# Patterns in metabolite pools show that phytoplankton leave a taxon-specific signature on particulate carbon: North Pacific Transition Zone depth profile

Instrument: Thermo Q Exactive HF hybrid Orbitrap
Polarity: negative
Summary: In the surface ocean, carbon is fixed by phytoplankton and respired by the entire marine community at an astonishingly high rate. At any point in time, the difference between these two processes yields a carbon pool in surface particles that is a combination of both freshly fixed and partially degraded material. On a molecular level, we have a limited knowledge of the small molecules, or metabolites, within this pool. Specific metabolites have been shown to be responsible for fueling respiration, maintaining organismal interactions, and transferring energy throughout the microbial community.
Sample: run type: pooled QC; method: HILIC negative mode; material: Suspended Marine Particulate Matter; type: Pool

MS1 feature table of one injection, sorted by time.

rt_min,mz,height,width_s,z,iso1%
9.26,123.055,1.3e5,34,-,-
9.26,157.050,1.3e5,10,-,-
9.28,68.013,2.7e5,5,-,-
9.28,187.061,8.3e4,6,-,-
9.29,138.019,1.2e5,32,-,-
9.29,96.008,8.9e4,6,-,-
9.29,151.039,7.3e4,6,-,-
9.31,90.970,4.0e5,41,-,-
9.31,60.957,3.5e5,53,-,-
9.31,256.785,3.2e5,10,-,-
9.31,76.990,2.1e5,17,-,-
9.31,268.740,1.6e5,17,-,-
9.31,116.928,1.2e5,19,-,-
9.31,302.036,1.1e5,9,-,-
9.32,124.051,1.5e5,39,-,-
9.32,140.965,1.2e5,10,-,-
9.32,76.969,1.2e5,36,-,-
9.34,148.051,2.8e5,9,-,-
9.34,120.056,2.5e5,16,-,-
9.34,121.051,2.1e5,10,-,-
9.34,130.040,2.1e5,10,-,-
9.34,266.741,1.4e5,14,-,-
9.34,125.035,1.2e5,8,-,-
9.34,112.985,8.9e4,7,-,-
9.35,118.040,1.8e5,10,-,-
9.37,61.027,3.4e5,20,-,-
9.38,132.983,2.1e5,19,-,-
9.38,60.978,1.8e5,17,-,-
9.38,128.035,8.6e4,11,-,-
9.40,212.835,2.7e5,9,-,-
9.41,214.833,2.7e5,6,-,-
9.41,60.957,2.6e5,7,-,-
9.41,255.736,1.4e5,8,-,-
9.43,127.896,2.4e5,10,-,-
9.43,227.561,2.1e5,12,-,-
9.43,261.730,1.8e5,7,-,-
9.44,268.072,2.1e5,13,-,-
9.44,60.974,1.8e5,33,-,-
9.46,221.801,1.5e5,5,-,-
9.47,176.817,3.8e5,13,-,-
9.47,215.782,3.0e5,9,-,-
9.47,61.027,2.4e5,6,-,-
9.47,223.798,1.7e5,11,-,-
9.47,95.979,1.0e5,15,-,-
9.47,217.779,1.0e5,9,-,-
9.49,211.786,2.5e5,8,-,-
9.49,227.557,1.6e5,14,-,-
9.49,350.868,1.5e5,11,-,-
9.50,60.870,4.6e5,11,-,-
9.52,61.005,1.9e5,16,-,-
9.53,180.813,2.5e5,12,-,-
9.53,85.028,1.5e5,19,-,-
9.53,249.971,1.3e5,33,-,-
9.53,138.875,1.1e5,24,-,-
9.56,148.051,1.4e5,5,-,-
9.56,171.139,1.3e5,28,-,-
9.58,92.024,1.9e5,19,-,-
9.58,102.055,1.0e5,24,-,-
9.58,110.035,7.8e4,11,-,-
9.60,61.027,2.7e5,21,-,-
9.60,130.040,1.2e5,5,-,-
9.60,135.894,1.2e5,26,-,-
9.60,171.067,1.1e5,5,-,-
9.61,215.033,1.9e5,12,-,-
9.61,74.961,1.3e5,29,-,-
9.64,140.918,2.8e5,14,-,-
9.64,136.877,1.0e5,27,-,-
9.67,164.839,1.4e5,14,-,-
9.67,237.125,1.3e5,23,-,-
9.70,136.891,2.4e5,40,-,-
9.70,173.828,2.3e5,22,-,-
9.70,137.940,6.6e4,15,-,-
9.72,155.910,4.2e5,32,-,-
9.72,244.083,2.0e5,16,-,-
9.72,96.921,1.4e5,7,-,-
9.72,136.051,1.2e5,11,-,-
9.72,131.036,1.2e5,13,-,-
9.73,176.836,1.1e5,10,-,-
9.73,165.019,1.1e5,22,-,-
9.73,180.066,9.0e4,13,-,-
9.75,208.934,2.7e5,18,-,-
9.75,148.051,1.3e5,7,-,-
9.75,149.045,1.2e5,9,-,-
9.75,162.842,1.0e5,27,-,-
9.76,110.035,1.2e5,9,-,-
9.76,107.024,1.2e5,7,-,-
9.76,114.019,9.3e4,13,-,-
9.78,68.013,1.1e5,6,-,-
9.78,192.806,9.2e4,24,-,-
9.78,169.098,8.4e4,29,-,-
9.78,143.034,6.9e4,8,-,-
9.78,151.039,5.8e4,9,-,-
9.79,170.996,1.9e5,40,-,-
9.81,157.908,3.2e5,32,-,-
9.81,94.956,2.4e5,32,-,-
9.81,61.010,1.4e5,12,-,-
9.81,286.912,1.0e5,16,-,-
9.82,174.839,1.2e5,17,-,-
9.82,95.979,5.2e4,6,-,-
9.84,197.808,1.1e5,30,-,-
